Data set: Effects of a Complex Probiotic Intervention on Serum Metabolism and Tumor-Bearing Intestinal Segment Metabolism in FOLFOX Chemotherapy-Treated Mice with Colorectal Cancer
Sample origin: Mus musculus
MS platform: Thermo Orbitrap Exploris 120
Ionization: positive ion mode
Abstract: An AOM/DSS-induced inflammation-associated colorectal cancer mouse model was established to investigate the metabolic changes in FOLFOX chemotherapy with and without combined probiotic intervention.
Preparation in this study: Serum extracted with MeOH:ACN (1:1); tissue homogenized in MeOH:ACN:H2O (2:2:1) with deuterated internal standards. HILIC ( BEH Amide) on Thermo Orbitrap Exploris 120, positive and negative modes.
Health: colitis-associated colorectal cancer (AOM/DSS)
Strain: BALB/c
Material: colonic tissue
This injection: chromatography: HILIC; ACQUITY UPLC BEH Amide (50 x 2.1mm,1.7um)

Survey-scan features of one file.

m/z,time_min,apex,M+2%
410.290,2.02,2.3e5,-
214.118,2.02,2.2e5,-
170.129,2.02,2.2e5,-
426.298,2.03,1.3e6,-
198.062,2.03,1.1e6,-
128.143,2.03,7.7e5,-
307.176,2.03,5.4e5,-
374.229,2.03,4.8e5,-
142.035,2.03,4.2e5,-
343.101,2.03,3.2e5,-
172.083,2.03,3.0e5,-
111.092,2.03,2.4e5,-
327.127,2.03,2.1e5,-
384.274,2.04,2.7e6,-
332.218,2.04,1.1e6,-
286.201,2.04,6.7e5,-
104.992,2.04,3.1e5,-
258.108,2.04,2.6e5,-
332.164,2.04,2.5e5,-
186.112,2.04,2.4e5,-
368.153,2.04,2.3e5,-
412.282,2.05,1.1e6,-
118.032,2.05,8.0e5,-
526.387,2.05,5.7e5,-
392.022,2.05,4.9e5,-
376.047,2.05,3.2e5,-
107.049,2.06,7.1e5,-
374.290,2.06,5.7e5,-
512.372,2.06,3.5e5,-
162.066,2.06,3.5e5,-
184.144,2.06,3.2e5,-
102.102,2.06,3.1e5,-
100.039,2.06,2.3e5,-
167.081,2.06,2.3e5,-
562.349,2.06,2.3e5,-
168.065,2.06,2.3e5,-
120.055,2.06,2.0e5,-
70.029,2.07,8.6e5,-
87.055,2.07,5.0e5,-
88.051,2.07,4.1e5,-
385.343,2.07,3.0e5,-
81.045,2.07,2.3e5,-
100.112,2.07,2.2e5,-
163.073,2.07,2.1e5,-
288.192,2.08,2.7e6,-
108.055,2.08,1.9e6,-
274.201,2.08,1.6e6,-
383.327,2.08,1.0e6,-
273.048,2.08,6.3e5,15
88.087,2.08,4.9e5,-
310.174,2.08,4.8e5,-
326.148,2.08,4.6e5,-
97.040,2.08,4.4e5,-
257.074,2.08,4.0e5,-
541.340,2.08,2.4e5,-
344.243,2.08,2.4e5,-
160.133,2.10,2.7e6,-
281.150,2.10,2.7e6,-
274.274,2.10,2.0e6,-
349.097,2.10,2.0e6,-
152.057,2.10,1.7e6,-
426.322,2.10,7.3e5,-
457.204,2.10,4.1e5,-
393.225,2.10,3.8e5,-
110.071,2.10,3.4e5,-
146.092,2.10,3.3e5,-
174.038,2.10,3.2e5,-
123.055,2.10,3.0e5,-
190.012,2.10,2.8e5,-
345.177,2.10,2.2e5,-
367.159,2.10,2.0e5,-
409.199,2.10,2.0e5,-
358.259,2.11,2.8e6,-
512.335,2.11,2.7e6,-
293.059,2.11,1.6e6,-
316.309,2.11,1.0e6,-
342.239,2.11,5.6e5,-
261.127,2.11,5.3e5,-
331.015,2.11,5.1e5,-
298.114,2.11,3.7e5,-
315.041,2.11,3.2e5,-
306.146,2.11,2.8e5,-
316.042,2.11,2.5e5,-
166.073,2.11,2.1e5,-
341.243,2.11,2.0e5,-
165.066,2.12,8.3e5,-
148.039,2.12,4.1e5,-
113.046,2.12,4.1e5,-
129.066,2.12,4.0e5,-
268.104,2.12,3.5e5,-
125.071,2.12,2.5e5,-
127.098,2.13,2.4e6,-
498.320,2.13,6.5e5,-
123.941,2.13,4.6e5,-
139.915,2.13,4.0e5,-
381.311,2.13,3.3e5,-
362.207,2.13,2.7e5,-
460.363,2.13,2.6e5,-
208.918,2.13,2.0e5,-
261.171,2.14,2.0e6,-
291.097,2.14,7.6e5,-
194.154,2.14,6.9e5,-
334.274,2.14,4.9e5,-
88.076,2.14,3.1e5,-
74.060,2.14,2.8e5,-
345.144,2.15,7.2e5,-
340.137,2.15,2.2e5,-
233.149,2.16,2.7e6,-
379.296,2.16,1.3e6,-
237.123,2.16,9.2e5,-
152.071,2.16,7.3e5,-
200.128,2.16,5.5e5,-
230.139,2.16,4.7e5,-
456.332,2.16,4.4e5,-
258.054,2.16,4.4e5,-
272.186,2.16,3.9e5,-
313.037,2.16,2.4e5,-
131.081,2.16,2.0e5,-
330.228,2.18,5.6e5,-
329.182,2.18,4.5e5,-
120.081,2.18,4.0e5,-
360.228,2.18,3.4e5,-
126.102,2.18,3.1e5,-
512.174,2.19,1.4e6,-
509.160,2.19,9.1e5,-
367.026,2.19,5.8e5,-
351.052,2.19,4.8e5,-
357.152,2.19,4.7e5,-
526.387,2.19,3.9e5,-
543.350,2.19,3.9e5,-
101.107,2.19,3.3e5,-
125.082,2.19,2.9e5,-
458.348,2.19,2.7e5,-
318.202,2.19,2.6e5,-
525.135,2.19,2.2e5,-
534.156,2.19,2.2e5,-
326.083,2.19,2.1e5,-
115.086,2.19,2.0e5,-
155.129,2.20,2.8e6,-
150.077,2.20,8.7e5,-
277.155,2.20,4.1e5,-
113.071,2.20,3.5e5,-
144.065,2.20,3.0e5,-
196.144,2.20,2.4e5,-
202.097,2.20,2.3e5,-
163.050,2.21,1.1e6,-
161.071,2.21,6.6e5,-
144.138,2.21,6.6e5,-
87.092,2.21,2.9e5,-
180.102,2.21,2.7e5,-
179.118,2.21,2.2e5,-
190.144,2.22,2.4e6,-
141.138,2.22,4.3e5,-
315.109,2.22,3.4e5,-
113.107,2.22,2.5e5,-
164.082,2.22,2.3e5,-
88.087,2.23,2.4e6,-
102.066,2.23,2.2e6,-
122.081,2.23,8.1e5,-
498.356,2.23,7.3e5,-
221.095,2.23,5.3e5,-
556.398,2.23,5.2e5,-
149.071,2.23,3.5e5,-
117.066,2.23,2.5e5,-
173.140,2.23,2.1e5,-
205.982,2.23,2.0e5,-
178.071,2.24,3.4e5,-
142.086,2.24,2.0e5,-
102.091,2.26,2.5e6,-
258.170,2.26,1.3e6,-
396.177,2.26,3.2e5,-
428.301,2.26,2.3e5,-
251.106,2.27,1.7e6,4
129.102,2.27,1.2e6,23
140.118,2.27,7.8e5,-
107.967,2.27,6.5e5,-
141.113,2.27,5.6e5,-
103.061,2.27,2.9e5,-
415.303,2.27,2.3e5,-
154.061,2.27,2.0e5,-
112.062,2.28,5.4e5,-
123.092,2.28,2.1e5,-
114.102,2.28,2.0e5,-
258.108,2.29,2.5e6,-
318.227,2.29,1.3e6,-
70.065,2.29,8.6e5,-
204.087,2.29,8.3e5,-
112.087,2.29,7.6e5,-
126.066,2.29,6.1e5,-
118.122,2.29,4.9e5,-
170.129,2.29,3.7e5,-
222.097,2.29,3.6e5,-
187.047,2.29,2.9e5,-
159.149,2.29,2.8e5,-
186.076,2.29,2.2e5,-
260.053,2.30,1.3e6,7
160.076,2.30,9.8e5,-
328.223,2.30,5.6e5,-
177.102,2.30,3.4e5,-
336.203,2.30,3.3e5,-
280.103,2.30,2.7e5,-
574.314,2.30,2.4e5,-
182.027,2.32,9.7e5,-
196.097,2.32,5.5e5,-
168.025,2.32,5.3e5,-
139.098,2.32,4.5e5,-
176.029,2.32,3.7e5,-
211.039,2.32,3.6e5,-
280.154,2.32,3.5e5,-
192.003,2.32,2.5e5,-
572.298,2.32,2.3e5,-
339.373,2.32,2.2e5,-
253.118,2.33,1.8e6,-
570.283,2.33,1.6e6,-
332.243,2.33,1.5e6,-
176.082,2.33,6.7e5,-
334.179,2.33,5.8e5,-
304.087,2.33,2.6e5,-
592.266,2.33,2.5e5,-
233.150,2.34,2.8e6,-
546.282,2.34,1.1e6,-
171.149,2.34,8.5e5,-
268.152,2.34,7.2e5,-
284.126,2.34,3.9e5,-
227.070,2.34,3.2e5,-
323.040,2.34,2.4e5,-
524.298,2.35,2.0e6,-
217.166,2.35,1.4e6,-
638.330,2.35,9.6e5,-
159.055,2.35,9.5e5,-
621.304,2.35,9.2e5,-
580.361,2.35,9.2e5,-
361.274,2.35,6.1e5,-
643.286,2.35,5.4e5,-
482.288,2.35,3.8e5,-
373.281,2.35,3.6e5,-
603.293,2.35,3.4e5,-
659.259,2.35,3.4e5,-
85.028,2.35,3.3e5,-
356.183,2.35,3.0e5,-
162.112,2.35,2.8e5,-
199.144,2.35,2.6e5,-
402.285,2.35,2.4e5,-
85.030,2.35,2.4e5,-
204.123,2.35,2.3e5,-
562.255,2.35,2.0e5,-
329.054,2.35,2.0e5,-
238.093,2.36,2.1e6,-
260.075,2.36,9.8e5,-
326.146,2.36,8.1e5,-
276.049,2.36,7.5e5,-
298.097,2.36,7.3e5,-
318.228,2.36,7.3e5,-
224.113,2.36,6.5e5,-
146.117,2.36,6.5e5,-
184.073,2.36,6.0e5,-
401.287,2.36,5.2e5,-
522.283,2.36,4.2e5,-
308.197,2.36,4.1e5,-
187.096,2.36,3.9e5,-
263.175,2.36,3.2e5,-
640.345,2.36,2.8e5,-
262.119,2.36,2.6e5,-
206.102,2.36,2.3e5,-
364.186,2.36,2.0e5,-
578.346,2.36,2.0e5,-
495.297,2.37,1.9e6,-
330.228,2.37,6.6e5,-
554.346,2.37,2.9e5,-
292.130,2.37,2.1e5,-
173.071,2.38,1.6e6,-
552.330,2.38,6.1e5,-
160.097,2.38,5.7e5,-
227.139,2.38,5.7e5,-
99.055,2.38,5.5e5,-
151.087,2.38,4.5e5,-
261.144,2.38,3.7e5,-
212.139,2.38,2.0e5,-
190.097,2.39,2.5e6,-
266.139,2.39,1.0e6,-
128.082,2.39,8.6e5,-
100.076,2.39,3.5e5,-
302.150,2.39,3.2e5,-
155.118,2.39,2.9e5,-
346.212,2.39,2.7e5,-
666.434,2.39,2.3e5,-
564.270,2.40,1.7e6,-
84.081,2.40,1.7e6,-
586.253,2.40,5.3e5,-
112.087,2.40,4.9e5,-
508.303,2.40,3.2e5,-
170.129,2.40,3.1e5,-
161.103,2.40,2.8e5,-
156.113,2.40,2.8e5,-
256.140,2.42,1.1e6,-
302.219,2.42,6.4e5,-
220.100,2.42,5.5e5,-
274.165,2.42,4.3e5,-
223.094,2.42,3.9e5,-
224.089,2.42,3.1e5,-
97.076,2.43,6.1e5,-
104.992,2.43,3.6e5,-
512.299,2.43,3.0e5,-
180.978,2.43,2.7e5,-
205.104,2.44,1.1e6,-
170.081,2.44,1.1e6,-
498.283,2.44,8.9e5,-
118.122,2.44,5.9e5,-
217.097,2.44,5.6e5,-
130.123,2.44,4.1e5,-
133.072,2.44,3.5e5,-
601.335,2.45,2.4e6,-
623.317,2.45,1.5e6,-
219.080,2.45,9.7e5,-
639.291,2.45,7.6e5,-
156.149,2.45,3.2e5,-
145.072,2.45,3.0e5,-
545.272,2.45,2.7e5,-
341.305,2.45,2.4e5,-
199.108,2.45,2.1e5,-
244.154,2.46,2.6e6,-
302.196,2.46,2.0e6,-
205.061,2.46,1.5e6,-
72.081,2.46,1.5e6,-
90.091,2.46,1.1e6,-
766.414,2.46,1.1e6,-
283.129,2.46,9.9e5,-
210.050,2.46,9.0e5,-
256.097,2.46,6.6e5,-
359.265,2.46,6.0e5,-
116.070,2.46,5.2e5,-
226.024,2.46,5.2e5,-
111.016,2.46,4.9e5,-
270.059,2.46,4.2e5,-
581.308,2.46,3.6e5,-
220.108,2.46,3.5e5,-
442.270,2.46,3.3e5,-
185.128,2.46,3.3e5,-
225.207,2.46,2.4e5,-
560.307,2.46,2.4e5,-
259.069,2.46,2.3e5,-
314.181,2.46,2.2e5,-
386.202,2.46,2.2e5,-
139.988,2.46,2.1e5,-
103.054,2.47,1.4e6,-
248.077,2.47,1.1e6,-
369.112,2.47,1.1e6,-
149.060,2.47,1.0e6,-
518.213,2.47,7.2e5,-
410.410,2.47,6.0e5,-
131.049,2.47,5.7e5,-
167.083,2.47,5.5e5,-
264.054,2.47,5.2e5,-
302.064,2.47,4.8e5,-
371.124,2.47,4.6e5,-
332.182,2.47,4.1e5,-
150.006,2.47,4.1e5,-
289.103,2.47,4.0e5,-
134.032,2.47,3.9e5,-
373.281,2.47,3.5e5,-
391.093,2.47,3.4e5,-
190.086,2.47,3.4e5,-
394.161,2.47,3.3e5,-
282.027,2.47,3.3e5,-
159.113,2.47,3.2e5,-
286.035,2.47,2.9e5,-
413.156,2.47,2.9e5,-
118.065,2.47,2.7e5,-
420.090,2.47,2.4e5,-
353.135,2.47,2.4e5,-
256.129,2.47,2.3e5,-
192.123,2.47,2.2e5,-
313.037,2.47,2.1e5,-
129.138,2.47,2.0e5,-
299.031,2.47,2.0e5,-
188.176,2.48,2.0e6,-
567.190,2.48,1.5e6,-
555.293,2.48,1.4e6,-
146.165,2.48,1.2e6,-
589.172,2.48,1.1e6,-
103.123,2.48,9.8e5,-
85.076,2.48,9.5e5,-
605.146,2.48,6.8e5,-
410.189,2.48,6.8e5,-
638.402,2.48,6.7e5,-
585.339,2.48,6.3e5,-
153.054,2.48,4.7e5,-
144.113,2.48,4.5e5,-
128.095,2.48,4.4e5,-
159.168,2.48,3.9e5,-
153.041,2.48,3.9e5,-
328.063,2.48,3.3e5,-
225.123,2.48,3.1e5,-
286.089,2.48,3.1e5,-
114.091,2.48,3.0e5,-
391.059,2.48,2.7e5,-
407.032,2.48,2.7e5,-
204.159,2.48,2.6e5,-
312.005,2.48,2.0e5,-
274.212,2.49,1.1e6,-
